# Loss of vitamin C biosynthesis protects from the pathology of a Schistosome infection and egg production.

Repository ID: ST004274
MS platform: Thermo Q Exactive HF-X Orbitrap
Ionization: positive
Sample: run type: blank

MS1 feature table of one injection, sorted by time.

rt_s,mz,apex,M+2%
128,160.133,3.5e5,-
128,173.078,3.1e5,-
128,108.057,2.1e5,-
128,156.933,2.0e5,-
128,99.091,1.5e5,-
128,211.082,1.5e5,-
128,166.092,8.1e4,-
128,256.175,7.2e4,-
129,206.066,7.0e4,-
129,328.841,4.3e4,-
131,103.956,1.9e5,-
131,158.117,9.1e4,-
131,212.115,6.1e4,-
132,151.096,3.8e5,-
132,212.153,1.3e5,-
132,108.080,9.7e4,-
132,110.071,6.8e4,-
132,115.075,4.9e4,-
132,614.482,3.5e4,-
134,168.122,2.4e5,-
134,145.015,1.7e5,-
134,352.009,1.4e5,-
134,118.110,1.0e5,-
134,250.987,5.3e4,-
134,96.080,4.8e4,-
134,564.357,4.5e4,-
135,166.082,1.3e5,-
135,150.055,7.8e4,-
135,72.081,6.5e4,-
135,206.991,6.4e4,-
135,415.323,5.3e4,-
135,136.087,4.7e4,-
135,267.171,3.9e4,-
136,274.273,1.1e5,-
136,194.117,5.2e4,-
136,173.092,4.5e4,-
137,158.154,2.5e5,-
137,168.065,1.5e5,-
137,89.079,1.5e5,-
137,452.393,7.5e4,-
137,146.948,6.8e4,-
137,416.213,6.7e4,-
137,447.116,6.5e4,-
137,191.092,6.2e4,-
137,157.097,6.1e4,-
137,166.127,5.1e4,-
137,257.854,4.1e4,-
138,212.089,2.5e5,-
138,146.977,1.0e5,-
138,332.315,8.0e4,-
138,503.376,7.2e4,-
138,144.102,6.5e4,-
138,258.242,6.1e4,-
138,205.108,5.9e4,-
138,172.983,5.1e4,-
138,195.137,5.1e4,-
138,152.056,4.6e4,-
139,257.146,3.9e5,-
139,144.979,2.4e5,-
139,546.398,2.1e5,-
139,144.138,1.3e5,-
139,172.907,1.2e5,-
139,194.084,1.1e5,-
139,170.985,9.5e4,-
139,538.160,8.8e4,-
139,537.164,6.2e4,-
140,166.097,4.4e5,-
140,212.089,2.3e5,-
140,203.995,1.5e5,-
140,532.438,8.3e4,-
140,174.148,7.5e4,-
140,282.278,4.7e4,-
142,482.403,1.1e5,-
142,394.352,7.2e4,-
142,89.059,5.9e4,-
142,328.320,5.6e4,-
143,155.154,2.6e5,-
143,212.104,1.0e5,-
143,114.073,6.9e4,-
143,151.086,5.9e4,-
143,528.408,4.5e4,-
143,107.085,3.5e4,-
144,202.107,7.1e4,-
144,591.428,6.8e4,-
144,300.472,3.6e4,-
145,212.075,9.3e4,-
145,182.190,6.7e4,-
145,405.198,4.5e4,-
146,179.063,1.1e5,-
146,680.478,7.5e4,-
146,385.152,7.2e4,-
146,221.084,6.7e4,-
146,186.149,6.0e4,-
146,272.258,5.9e4,-
146,170.117,5.8e4,-
148,96.044,2.2e5,-
148,168.068,9.7e4,-
148,341.046,8.1e4,-
148,213.123,6.9e4,-
148,143.081,6.5e4,-
148,211.169,4.7e4,-
150,192.159,1.6e5,-
150,145.014,1.5e5,-
150,172.115,5.5e4,-
151,502.372,2.6e5,-
151,150.054,1.1e5,-
151,212.011,1.1e5,-
151,323.850,9.7e4,-
151,121.064,9.3e4,-
151,496.419,8.3e4,-
151,602.372,8.0e4,-
151,165.102,7.9e4,-
151,245.114,5.6e4,-
151,135.080,5.1e4,-
151,128.120,4.5e4,-
152,207.123,2.8e5,-
152,144.978,2.5e5,-
152,414.320,1.7e5,-
152,225.410,1.5e5,-
152,236.916,1.2e5,-
152,116.052,1.2e5,-
152,146.976,1.0e5,-
152,135.116,8.2e4,-
152,118.083,7.8e4,-
152,432.237,7.2e4,-
152,459.350,6.7e4,-
152,240.180,5.5e4,-
152,271.166,5.3e4,-
152,147.977,4.6e4,-
153,136.112,1.5e5,-
153,786.599,1.1e5,-
153,170.920,1.1e5,-
153,107.060,9.3e4,-
153,336.192,7.9e4,-
153,556.440,7.5e4,-
153,553.368,7.2e4,-
153,400.243,6.6e4,-
153,308.184,6.5e4,-
153,614.481,5.9e4,-
153,558.346,5.6e4,-
153,759.570,5.5e4,-
153,537.393,5.5e4,-
153,374.750,4.4e4,-
154,103.956,4.1e5,-
154,590.424,1.5e5,-
154,134.081,5.4e4,-
155,111.055,2.9e5,-
155,189.113,1.7e5,-
155,383.216,1.5e5,-
155,212.089,1.5e5,-
155,317.041,1.4e5,-
155,313.175,1.3e5,-
155,283.819,1.1e5,-
155,562.842,1.0e5,-
155,200.200,8.9e4,-
155,257.854,7.2e4,-
155,205.108,6.6e4,-
155,129.138,5.4e4,-
155,377.228,4.7e4,-
156,502.709,5.6e5,-
156,165.113,4.5e5,-
156,500.711,3.2e5,-
156,593.640,2.7e5,-
156,208.169,2.7e5,-
156,506.706,2.6e5,-
156,760.583,2.5e5,-
156,415.041,2.1e5,-
156,417.773,2.0e5,-
156,403.975,1.8e5,-
156,259.917,1.5e5,-
156,328.841,1.4e5,-
156,634.450,1.3e5,-
156,243.879,1.2e5,-
156,259.853,1.1e5,-
156,684.570,1.0e5,-
156,417.039,1.0e5,-
156,213.094,9.8e4,-
156,241.880,9.7e4,-
156,209.164,9.1e4,-
156,650.437,8.8e4,-
156,734.567,8.4e4,-
156,782.567,6.7e4,-
156,216.195,5.3e4,-
156,97.065,5.0e4,-
158,415.775,7.9e5,-
158,237.910,6.7e5,-
158,411.778,6.1e5,-
158,504.707,5.9e5,-
158,346.331,4.5e5,-
158,358.979,3.9e5,52
158,595.637,2.3e5,-
158,105.954,2.2e5,-
158,415.210,2.2e5,-
158,122.096,2.2e5,-
158,168.922,1.7e5,-
158,154.946,1.6e5,-
158,192.888,1.4e5,-
158,678.472,9.4e4,-
158,123.080,9.3e4,-
158,286.310,8.3e4,-
